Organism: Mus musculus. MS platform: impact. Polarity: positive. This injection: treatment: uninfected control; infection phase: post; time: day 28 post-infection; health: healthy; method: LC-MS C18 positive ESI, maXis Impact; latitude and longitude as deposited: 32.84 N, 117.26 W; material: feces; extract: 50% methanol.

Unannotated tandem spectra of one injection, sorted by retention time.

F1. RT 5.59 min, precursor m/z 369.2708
++++, 50-100%: m/z 93.074 / 95.092 / 109.106 / 133.105 / 147.120 / 157.108 / 159.122 / 171.122 / 334.314 / 351.337 / 355.269 / 367.247
+++, 20-50%: m/z 145.107 / 213.169

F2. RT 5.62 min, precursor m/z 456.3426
++++, 50-100%: m/z 85.035 / 277.220
+++, 20-50%: m/z 121.106 / 135.122 / 144.107 / 149.101 / 361.239 / 379.250
++, 5-20%: m/z 95.091 / 147.122 / 149.137 / 161.137 / 259.210 / 278.222

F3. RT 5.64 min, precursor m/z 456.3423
++++, 50-100%: m/z 85.035 / 277.221
+++, 20-50%: m/z 121.107 / 135.123 / 144.107 / 149.101 / 379.253
++, 5-20%: m/z 107.091 / 147.123 / 149.138 / 165.132 / 189.132 / 259.210 / 361.241

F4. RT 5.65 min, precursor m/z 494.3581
++++, 50-100%: m/z 123.049 / 149.100 / 333.246
+++, 20-50%: m/z 85.035 / 189.132 / 305.250 / 334.249 / 435.277 / 492.339
++, 5-20%: m/z 144.107 / 163.081 / 190.137 / 203.148 / 491.337

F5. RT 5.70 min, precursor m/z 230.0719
++++, 50-100%: m/z 202.037
+++, 20-50%: m/z 158.065 / 169.057 / 174.042
++, 5-20%: m/z 130.035 / 156.086 / 159.069 / 170.064 / 184.027 / 184.081 / 197.088 / 202.073 / 203.040 / 215.045

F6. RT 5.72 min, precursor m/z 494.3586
++++, 50-100%: m/z 85.035 / 123.049 / 333.246
+++, 20-50%: m/z 305.251 / 334.249 / 435.276
++, 5-20%: m/z 124.053 / 144.107 / 163.081 / 306.254 / 436.281
+, 0-5%: m/z 149.065 / 149.101 / 351.258

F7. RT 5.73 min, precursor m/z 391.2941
++++, 50-100%: m/z 159.122 / 355.266
+++, 20-50%: m/z 133.106 / 135.122 / 145.106 / 147.122 / 161.137 / 199.152 / 213.168 / 309.261 / 327.273 / 337.256 / 356.270 / 373.278

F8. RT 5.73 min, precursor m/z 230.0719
++++, 50-100%: m/z 202.036
+++, 20-50%: m/z 130.037 / 158.066 / 169.057 / 174.042
++, 5-20%: m/z 156.087 / 159.032 / 161.047 / 184.029 / 196.078 / 197.089 / 202.072 / 203.041 / 215.047

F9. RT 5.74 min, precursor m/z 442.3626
++++, 50-100%: m/z 85.035
+++, 20-50%: m/z 144.107
++, 5-20%: m/z 86.038 / 95.092 / 97.107 / 109.108 / 149.101 / 149.138 / 189.132 / 263.240 / 365.273
+, 0-5%: m/z 83.093 / 135.122 / 161.138

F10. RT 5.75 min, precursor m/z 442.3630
++++, 50-100%: m/z 85.035
+++, 20-50%: m/z 144.107
++, 5-20%: m/z 83.092 / 95.091 / 109.107 / 149.101 / 263.242
+, 0-5%: m/z 81.076 / 86.038 / 107.091 / 121.107 / 133.107 / 147.123 / 365.271

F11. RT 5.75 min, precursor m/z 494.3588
++++, 50-100%: m/z 85.035 / 123.049 / 333.247
+++, 20-50%: m/z 305.252 / 334.249
++, 5-20%: m/z 124.052 / 137.064 / 144.107 / 149.101 / 163.081 / 165.097 / 306.254 / 435.276 / 436.281

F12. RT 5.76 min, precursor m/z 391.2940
++++, 50-100%: m/z 159.122 / 355.267
+++, 20-50%: m/z 133.106 / 135.123 / 145.107 / 147.122 / 161.137 / 173.138 / 199.154 / 337.259 / 356.269 / 373.276
++, 5-20%: m/z 105.075 / 107.091

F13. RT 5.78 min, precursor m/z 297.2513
++++, 50-100%: m/z 81.076 / 95.091 / 109.107
+++, 20-50%: m/z 79.061 / 93.076 / 107.091 / 121.106 / 123.122 / 131.090 / 133.107 / 135.122 / 147.122 / 261.225 / 279.237

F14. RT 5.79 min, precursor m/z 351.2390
++++, 50-100%: m/z 95.091
+++, 20-50%: m/z 81.077 / 93.075 / 109.106 / 119.091 / 121.107 / 123.122 / 135.122 / 147.123 / 161.138 / 231.095 / 261.227 / 279.235 / 335.193

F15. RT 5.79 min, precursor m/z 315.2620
++++, 50-100%: m/z 81.076 / 95.091 / 109.107
+++, 20-50%: m/z 93.076 / 107.091 / 121.107 / 123.122 / 133.107 / 135.122 / 147.122 / 155.112 / 161.138 / 261.226 / 279.236

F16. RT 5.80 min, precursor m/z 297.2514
++++, 50-100%: m/z 81.077 / 95.091 / 109.107
+++, 20-50%: m/z 79.061 / 93.076 / 107.091 / 121.107 / 123.122 / 133.106 / 135.122 / 161.138 / 279.237
++, 5-20%: m/z 67.061 / 147.122

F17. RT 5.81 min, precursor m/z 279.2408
++++, 50-100%: m/z 81.076 / 95.092
+++, 20-50%: m/z 67.061 / 79.061 / 93.076 / 105.076 / 107.091 / 109.107 / 121.106 / 131.091 / 133.106 / 135.122 / 147.122 / 279.237

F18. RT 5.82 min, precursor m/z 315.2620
++++, 50-100%: m/z 81.076 / 95.092 / 109.107
+++, 20-50%: m/z 93.076 / 107.091 / 119.091 / 121.107 / 123.122 / 133.107 / 135.122 / 147.122 / 161.138 / 261.225
++, 5-20%: m/z 105.076

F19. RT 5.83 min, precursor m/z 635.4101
++++, 50-100%: m/z 563.378
+++, 20-50%: m/z 564.382
++, 5-20%: m/z 565.384
+, 0-5%: m/z 337.240

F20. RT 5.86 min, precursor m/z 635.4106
++++, 50-100%: m/z 563.378
+++, 20-50%: m/z 564.382
++, 5-20%: m/z 320.131 / 565.381
+, 0-5%: m/z 131.076

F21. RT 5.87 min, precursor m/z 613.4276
++++, 50-100%: m/z 131.076
+++, 20-50%: m/z 103.081
++, 5-20%: m/z 117.097 / 132.078 / 189.117 / 313.158 / 611.309
+, 0-5%: m/z 159.123 / 233.180 / 261.221 / 279.234 / 353.205 / 355.268 / 611.381

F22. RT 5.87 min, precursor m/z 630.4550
++++, 50-100%: m/z 131.076
+++, 20-50%: m/z 563.376
++, 5-20%: m/z 103.081 / 117.093 / 132.079 / 189.118 / 279.235
+, 0-5%: m/z 135.122 / 175.138 / 190.124 / 261.223 / 355.268 / 373.275 / 564.381

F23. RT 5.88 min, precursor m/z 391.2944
++++, 50-100%: m/z 145.107 / 309.261 / 355.267
+++, 20-50%: m/z 149.138 / 199.152 / 213.168 / 215.184 / 310.265 / 337.256
++, 5-20%: m/z 147.122 / 159.122 / 161.138 / 201.169 / 356.269

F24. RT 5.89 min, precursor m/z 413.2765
++++, 50-100%: m/z 413.270
++, 5-20%: m/z 145.106 / 159.121 / 173.138 / 378.340 / 379.344 / 395.365
+, 0-5%: m/z 123.122 / 133.106 / 161.136 / 175.154 / 221.133 / 253.196 / 396.369

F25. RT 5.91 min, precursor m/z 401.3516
++++, 50-100%: m/z 135.122 / 147.122 / 161.138 / 383.334
+++, 20-50%: m/z 107.091 / 109.107 / 121.107 / 127.117 / 133.107 / 175.155 / 201.168 / 203.185 / 215.183 / 365.323

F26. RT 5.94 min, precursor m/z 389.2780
++++, 50-100%: m/z 145.107 / 147.122 / 309.262 / 325.257
+++, 20-50%: m/z 107.091 / 161.138 / 199.152 / 211.153 / 213.169 / 228.051 / 307.245 / 335.240 / 353.252 / 355.265

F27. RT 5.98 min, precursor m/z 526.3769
++++, 50-100%: m/z 142.032
+++, 20-50%: m/z 147.121 / 161.138 / 367.339
++, 5-20%: m/z 109.105 / 135.123 / 149.137 / 159.122 / 175.152 / 203.184 / 215.182 / 255.213 / 283.244 / 368.343

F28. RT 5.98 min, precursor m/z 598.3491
++++, 50-100%: m/z 162.060 / 190.055 / 208.065 / 355.267
+++, 20-50%: m/z 146.065 / 356.270
++, 5-20%: m/z 163.063 / 191.058 / 209.069 / 245.157 / 337.255 / 462.270
+, 0-5%: m/z 159.122 / 319.248

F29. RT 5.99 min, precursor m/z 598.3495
++++, 50-100%: m/z 162.060 / 208.065 / 355.267
+++, 20-50%: m/z 190.054
++, 5-20%: m/z 146.065 / 163.063 / 191.058 / 209.068 / 356.270 / 462.268
+, 0-5%: m/z 245.159 / 337.255

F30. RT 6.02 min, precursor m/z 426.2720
++++, 50-100%: m/z 285.246
+++, 20-50%: m/z 286.249
++, 5-20%: m/z 95.091 / 107.091 / 109.108 / 119.091 / 123.049 / 149.102 / 151.080 / 155.015 / 175.115 / 189.131 / 211.210 / 254.253

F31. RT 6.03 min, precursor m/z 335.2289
++++, 50-100%: m/z 151.080
++, 5-20%: m/z 109.109 / 123.086 / 135.121 / 152.083 / 159.126 / 177.095 / 191.111 / 192.113
+, 0-5%: m/z 95.092 / 105.075 / 143.092 / 147.120 / 165.094

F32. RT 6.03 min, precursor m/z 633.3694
++++, 50-100%: m/z 563.381
+++, 20-50%: m/z 85.035 / 130.091 / 144.107 / 159.122 / 274.113 / 564.381
++, 5-20%: m/z 81.076 / 133.104 / 145.106 / 164.043 / 173.137 / 279.239 / 411.256

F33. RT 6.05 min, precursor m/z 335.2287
++++, 50-100%: m/z 151.081
++, 5-20%: m/z 123.086 / 152.084 / 191.111
+, 0-5%: m/z 177.095 / 205.127

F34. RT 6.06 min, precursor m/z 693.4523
++++, 50-100%: m/z 621.420
+++, 20-50%: m/z 622.424
++, 5-20%: m/z 131.076 / 623.430

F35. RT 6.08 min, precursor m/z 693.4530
++++, 50-100%: m/z 621.420
+++, 20-50%: m/z 622.424
++, 5-20%: m/z 131.076 / 623.426

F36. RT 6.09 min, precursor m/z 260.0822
++++, 50-100%: m/z 245.055
+++, 20-50%: m/z 203.044 / 216.052
++, 5-20%: m/z 175.051 / 200.075 / 204.049 / 228.050 / 230.030 / 246.059
+, 0-5%: m/z 136.938 / 170.065 / 217.060 / 229.076 / 247.056

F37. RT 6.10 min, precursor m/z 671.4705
++++, 50-100%: m/z 131.076
+++, 20-50%: m/z 103.081
++, 5-20%: m/z 117.098 / 132.080 / 175.138 / 189.116 / 362.268
+, 0-5%: m/z 360.254 / 668.479 / 669.498

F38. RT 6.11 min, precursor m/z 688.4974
++++, 50-100%: m/z 131.076
+++, 20-50%: m/z 621.422
++, 5-20%: m/z 103.082 / 117.096 / 132.078 / 175.137 / 189.117
+, 0-5%: m/z 171.106 / 247.159

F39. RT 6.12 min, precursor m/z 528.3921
++++, 50-100%: m/z 142.032
+++, 20-50%: m/z 184.080
++, 5-20%: m/z 185.084 / 269.169 / 270.175 / 297.162 / 411.202 / 429.205 / 525.284 / 525.311 / 526.278
+, 0-5%: m/z 161.134 / 229.196 / 430.218

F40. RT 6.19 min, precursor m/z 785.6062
++++, 50-100%: m/z 357.282
+++, 20-50%: m/z 358.285
++, 5-20%: m/z 339.272 / 355.267 / 373.277
+, 0-5%: m/z 337.256 / 356.270 / 375.293

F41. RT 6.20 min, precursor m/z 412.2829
++++, 50-100%: m/z 357.281
+++, 20-50%: m/z 135.122 / 147.122 / 149.138 / 161.137 / 355.265 / 358.286
++, 5-20%: m/z 107.091 / 109.107 / 119.091 / 145.104 / 247.175 / 339.271 / 356.271

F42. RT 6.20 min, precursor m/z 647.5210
++++, 50-100%: m/z 279.236
+++, 20-50%: m/z 261.225 / 297.246
++, 5-20%: m/z 109.107 / 123.122 / 243.214 / 280.240 / 298.249
+, 0-5%: m/z 95.091 / 135.123 / 137.137 / 262.225 / 315.258 / 357.282

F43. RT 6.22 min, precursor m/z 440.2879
++++, 50-100%: m/z 299.263
+++, 20-50%: m/z 149.100 / 300.265 / 437.352
++, 5-20%: m/z 95.092 / 116.078 / 158.099 / 175.122 / 189.133 / 268.268 / 438.353
+, 0-5%: m/z 109.107 / 121.105 / 173.136

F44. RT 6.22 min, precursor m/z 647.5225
++++, 50-100%: m/z 279.236
+++, 20-50%: m/z 261.225 / 297.246
++, 5-20%: m/z 95.092 / 109.107 / 243.215 / 262.230 / 280.239 / 298.250
+, 0-5%: m/z 123.123 / 137.136 / 315.256

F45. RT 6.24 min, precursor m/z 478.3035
++++, 50-100%: m/z 306.283
+++, 20-50%: m/z 307.287
+, 0-5%: m/z 149.101 / 189.132

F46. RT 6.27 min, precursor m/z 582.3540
++++, 50-100%: m/z 146.065 / 174.060 / 192.070 / 355.267
+++, 20-50%: m/z 356.270
++, 5-20%: m/z 147.068 / 175.063 / 193.074
+, 0-5%: m/z 245.158 / 337.257

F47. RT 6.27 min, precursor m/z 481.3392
++++, 50-100%: m/z 306.283
+++, 20-50%: m/z 307.286
+, 0-5%: m/z 308.288 / 397.270

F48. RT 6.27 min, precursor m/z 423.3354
++++, 50-100%: m/z 149.101
++, 5-20%: m/z 121.106 / 149.137 / 150.105 / 189.133 / 203.149
+, 0-5%: m/z 105.076 / 107.092 / 109.106 / 123.048 / 137.068 / 201.132 / 245.157

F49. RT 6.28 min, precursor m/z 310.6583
++++, 50-100%: m/z 123.049 / 266.038
+++, 20-50%: m/z 220.032 / 238.041 / 240.057 / 248.027
++, 5-20%: m/z 145.104 / 147.122 / 159.121 / 186.028 / 204.040 / 222.046 / 230.019 / 284.046

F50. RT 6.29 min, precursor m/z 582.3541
++++, 50-100%: m/z 146.065 / 174.060 / 192.070 / 355.267
++, 5-20%: m/z 147.068 / 175.063 / 193.074 / 356.270
+, 0-5%: m/z 245.157 / 247.174 / 337.253

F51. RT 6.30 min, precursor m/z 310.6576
++++, 50-100%: m/z 123.050 / 266.037
+++, 20-50%: m/z 220.032 / 238.043 / 240.058 / 248.027
++, 5-20%: m/z 145.104 / 147.121 / 186.028 / 202.021 / 204.038 / 222.048 / 230.016 / 239.185

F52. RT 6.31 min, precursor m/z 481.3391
++++, 50-100%: m/z 306.282
+++, 20-50%: m/z 307.286
++, 5-20%: m/z 149.103 / 337.275 / 338.277
+, 0-5%: m/z 81.075 / 95.090 / 109.106 / 121.107 / 184.079 / 308.288

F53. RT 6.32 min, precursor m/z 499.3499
++++, 50-100%: m/z 497.323
++, 5-20%: m/z 195.007 / 333.242 / 334.248 / 461.298 / 479.316 / 497.807
+, 0-5%: m/z 149.102 / 355.267 / 407.282 / 461.799 / 481.331 / 496.313

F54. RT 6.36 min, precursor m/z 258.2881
++++, 50-100%: m/z 240.272
+++, 20-50%: m/z 121.108 / 154.943
++, 5-20%: m/z 136.934 / 190.973

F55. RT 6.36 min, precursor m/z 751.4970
++++, 50-100%: m/z 679.462
+++, 20-50%: m/z 680.463
++, 5-20%: m/z 131.075 / 681.470

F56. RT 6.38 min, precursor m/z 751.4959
++++, 50-100%: m/z 679.462
+++, 20-50%: m/z 680.465
++, 5-20%: m/z 131.076 / 681.471

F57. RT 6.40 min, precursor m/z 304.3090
++++, 50-100%: m/z 91.060 / 212.242
++, 5-20%: m/z 92.064 / 213.245

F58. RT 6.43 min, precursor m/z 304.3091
++++, 50-100%: m/z 91.060 / 212.242
++, 5-20%: m/z 92.064 / 213.246

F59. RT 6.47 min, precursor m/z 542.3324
++++, 50-100%: m/z 483.252
+++, 20-50%: m/z 104.112 / 123.050 / 146.987 / 184.078 / 484.257
++, 5-20%: m/z 86.104 / 147.047 / 203.183 / 337.277 / 338.278 / 365.310
+, 0-5%: m/z 347.298 / 367.336

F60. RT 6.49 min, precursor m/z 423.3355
++++, 50-100%: m/z 149.102
+++, 20-50%: m/z 189.132
++, 5-20%: m/z 109.108 / 119.092 / 121.107 / 123.050 / 145.108 / 150.105 / 175.115 / 187.115 / 201.134 / 203.149 / 421.291
+, 0-5%: m/z 95.090

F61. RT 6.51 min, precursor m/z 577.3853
++++, 50-100%: m/z 383.334
+++, 20-50%: m/z 141.023 / 257.193 / 384.338 / 401.345
++, 5-20%: m/z 97.071 / 109.070 / 159.034 / 203.148 / 253.199 / 258.199 / 271.209 / 365.324 / 402.348

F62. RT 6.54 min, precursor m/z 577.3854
++++, 50-100%: m/z 141.024 / 383.334
+++, 20-50%: m/z 257.194 / 384.338 / 401.344
++, 5-20%: m/z 97.071 / 109.071 / 159.034 / 203.148 / 253.199 / 258.198 / 271.210 / 365.324 / 402.348

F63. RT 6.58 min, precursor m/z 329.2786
++++, 50-100%: m/z 81.077 / 95.092 / 109.107 / 121.107 / 135.122
+++, 20-50%: m/z 93.076 / 107.091 / 119.091 / 123.122 / 133.107 / 147.122 / 161.137 / 261.226 / 279.236

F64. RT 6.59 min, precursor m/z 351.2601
++++, 50-100%: m/z 123.050
++, 5-20%: m/z 124.052 / 137.065 / 163.080 / 305.251 / 333.246
+, 0-5%: m/z 81.076 / 93.077 / 109.107 / 121.035 / 149.067 / 151.082 / 179.040 / 349.240

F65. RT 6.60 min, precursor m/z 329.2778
++++, 50-100%: m/z 81.076 / 95.091 / 109.107 / 121.107 / 135.122
+++, 20-50%: m/z 93.076 / 107.091 / 131.091 / 133.106 / 145.106 / 147.122 / 161.138 / 261.226 / 279.236

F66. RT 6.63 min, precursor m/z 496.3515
++++, 50-100%: m/z 184.078
+++, 20-50%: m/z 104.113
++, 5-20%: m/z 125.005 / 185.082 / 478.330
+, 0-5%: m/z 86.103 / 313.278

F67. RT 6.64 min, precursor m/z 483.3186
++++, 50-100%: m/z 308.298 / 481.331
+++, 20-50%: m/z 309.302
++, 5-20%: m/z 310.299 / 333.243 / 441.338
+, 0-5%: m/z 149.102 / 423.330

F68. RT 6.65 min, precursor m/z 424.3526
++++, 50-100%: m/z 85.034
+++, 20-50%: m/z 149.102 / 335.192 / 353.203
++, 5-20%: m/z 109.106 / 133.106 / 144.108 / 145.104 / 151.080 / 159.122 / 189.132 / 191.114 / 317.183 / 336.197

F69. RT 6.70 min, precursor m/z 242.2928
++++, 50-100%: m/z 242.289
++, 5-20%: m/z 69.077 / 71.090 / 85.106 / 217.075

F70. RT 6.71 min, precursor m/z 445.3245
++++, 50-100%: m/z 149.101 / 189.132
++, 5-20%: m/z 150.103 / 151.080 / 165.096 / 175.117 / 190.135 / 203.148 / 425.346
+, 0-5%: m/z 107.090 / 109.106 / 171.123 / 174.107 / 201.133

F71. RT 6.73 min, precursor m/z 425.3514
++++, 50-100%: m/z 149.101 / 189.132
++, 5-20%: m/z 85.035 / 107.092 / 121.107 / 135.122 / 150.104 / 151.080 / 163.156 / 175.118 / 190.133 / 203.148 / 309.263
+, 0-5%: m/z 201.170

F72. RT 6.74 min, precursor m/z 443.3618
++++, 50-100%: m/z 149.101 / 189.133
++, 5-20%: m/z 95.091 / 109.108 / 135.123 / 150.104 / 151.080 / 175.117 / 190.135 / 191.110 / 203.148 / 425.350
+, 0-5%: m/z 165.099 / 187.154

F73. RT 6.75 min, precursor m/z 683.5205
++++, 50-100%: m/z 681.440 / 681.488
+++, 20-50%: m/z 196.136 / 242.291 / 351.262 / 553.382 / 567.329 / 680.420 / 680.456

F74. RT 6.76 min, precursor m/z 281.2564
++++, 50-100%: m/z 81.077 / 95.092 / 109.107 / 121.107 / 133.107
+++, 20-50%: m/z 83.092 / 93.076 / 97.107 / 105.075 / 107.091 / 119.091 / 123.122 / 135.122 / 147.121

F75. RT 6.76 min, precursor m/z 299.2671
++++, 50-100%: m/z 81.077 / 83.092 / 95.092 / 109.107 / 121.107 / 133.107 / 135.122
+++, 20-50%: m/z 93.075 / 97.107 / 107.092 / 119.091 / 123.122 / 147.122 / 149.138

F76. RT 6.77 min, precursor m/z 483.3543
++++, 50-100%: m/z 481.297 / 481.327
++, 5-20%: m/z 149.102 / 159.096 / 188.076 / 189.134 / 308.302 / 309.308 / 331.224 / 333.243 / 337.204 / 463.277 / 464.284
+, 0-5%: m/z 131.074

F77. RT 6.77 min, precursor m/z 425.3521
++++, 50-100%: m/z 149.101
+++, 20-50%: m/z 189.132 / 337.211 / 355.219
++, 5-20%: m/z 95.091 / 123.122 / 133.106 / 135.123 / 150.103 / 151.081 / 159.121 / 165.095 / 191.112 / 338.210

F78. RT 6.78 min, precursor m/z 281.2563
++++, 50-100%: m/z 81.076 / 95.092
+++, 20-50%: m/z 83.092 / 93.076 / 97.107 / 105.076 / 107.091 / 109.107 / 119.091 / 121.107 / 133.106 / 135.123 / 147.122 / 149.138

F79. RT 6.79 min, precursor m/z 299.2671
++++, 50-100%: m/z 81.076 / 95.092 / 109.107
+++, 20-50%: m/z 83.092 / 93.076 / 97.107 / 107.091 / 119.091 / 121.107 / 133.107 / 135.122 / 147.122 / 149.138 / 161.138

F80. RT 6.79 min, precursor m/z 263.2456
++++, 50-100%: m/z 81.077 / 95.091
+++, 20-50%: m/z 91.061 / 105.076 / 107.090 / 109.107 / 119.090 / 121.106 / 133.106 / 135.123 / 147.122 / 161.137 / 245.230
++, 5-20%: m/z 93.076

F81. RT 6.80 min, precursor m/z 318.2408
++++, 50-100%: m/z 95.091 / 97.110 / 109.107 / 133.105 / 259.125
+++, 20-50%: m/z 81.077 / 93.077 / 121.107 / 135.122

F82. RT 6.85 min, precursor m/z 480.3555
++++, 50-100%: m/z 104.113 / 184.078
+++, 20-50%: m/z 86.102 / 125.005 / 165.097 / 181.032 / 240.104 / 356.151
++, 5-20%: m/z 124.080 / 149.102 / 293.276 / 310.147 / 355.223 / 357.155

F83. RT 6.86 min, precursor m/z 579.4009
++++, 50-100%: m/z 367.340 / 385.350
+++, 20-50%: m/z 141.023 / 241.200 / 368.343
++, 5-20%: m/z 135.122 / 147.122 / 159.034 / 161.137 / 187.153 / 255.214 / 259.209 / 311.223 / 386.354

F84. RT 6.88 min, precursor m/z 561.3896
++++, 50-100%: m/z 253.221 / 367.339 / 385.350
+++, 20-50%: m/z 217.199 / 235.210 / 241.198 / 368.342
++, 5-20%: m/z 95.092 / 135.123 / 147.121 / 159.035 / 161.136 / 255.217 / 386.352

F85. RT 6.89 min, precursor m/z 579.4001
++++, 50-100%: m/z 141.023 / 367.339 / 385.351
+++, 20-50%: m/z 241.200 / 368.342
++, 5-20%: m/z 135.122 / 147.123 / 159.033 / 161.139 / 187.154 / 201.168 / 255.215 / 259.208 / 386.351

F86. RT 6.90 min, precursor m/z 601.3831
++++, 50-100%: m/z 165.096 / 425.341
+++, 20-50%: m/z 199.027 / 217.036 / 426.347
++, 5-20%: m/z 137.103 / 141.024 / 149.138 / 166.099 / 205.128 / 221.158 / 313.160 / 341.126 / 599.389

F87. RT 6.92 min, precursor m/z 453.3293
++++, 50-100%: m/z 115.043
+++, 20-50%: m/z 361.272
++, 5-20%: m/z 95.092 / 123.049 / 137.064 / 165.097 / 189.132 / 189.166 / 362.274 / 447.268

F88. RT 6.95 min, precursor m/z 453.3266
++++, 50-100%: m/z 115.044 / 147.123 / 165.096 / 191.110 / 317.247
+++, 20-50%: m/z 121.108 / 133.104 / 151.081 / 161.135 / 175.152 / 205.129 / 361.276 / 397.277 / 415.311

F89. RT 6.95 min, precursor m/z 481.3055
++++, 50-100%: m/z 187.041 / 317.249
+++, 20-50%: m/z 104.113 / 318.254
++, 5-20%: m/z 125.008 / 149.102 / 155.015 / 165.096 / 184.080 / 224.092 / 293.274 / 331.227 / 479.274 / 479.313

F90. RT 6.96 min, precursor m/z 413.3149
++++, 50-100%: m/z 137.065
+++, 20-50%: m/z 177.095
++, 5-20%: m/z 109.108 / 119.090 / 123.121 / 133.107 / 135.124 / 149.138 / 161.139 / 163.081 / 175.079 / 189.092 / 191.111 / 203.180

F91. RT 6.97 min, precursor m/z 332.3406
++++, 50-100%: m/z 91.061 / 240.273
++, 5-20%: m/z 92.064 / 241.277
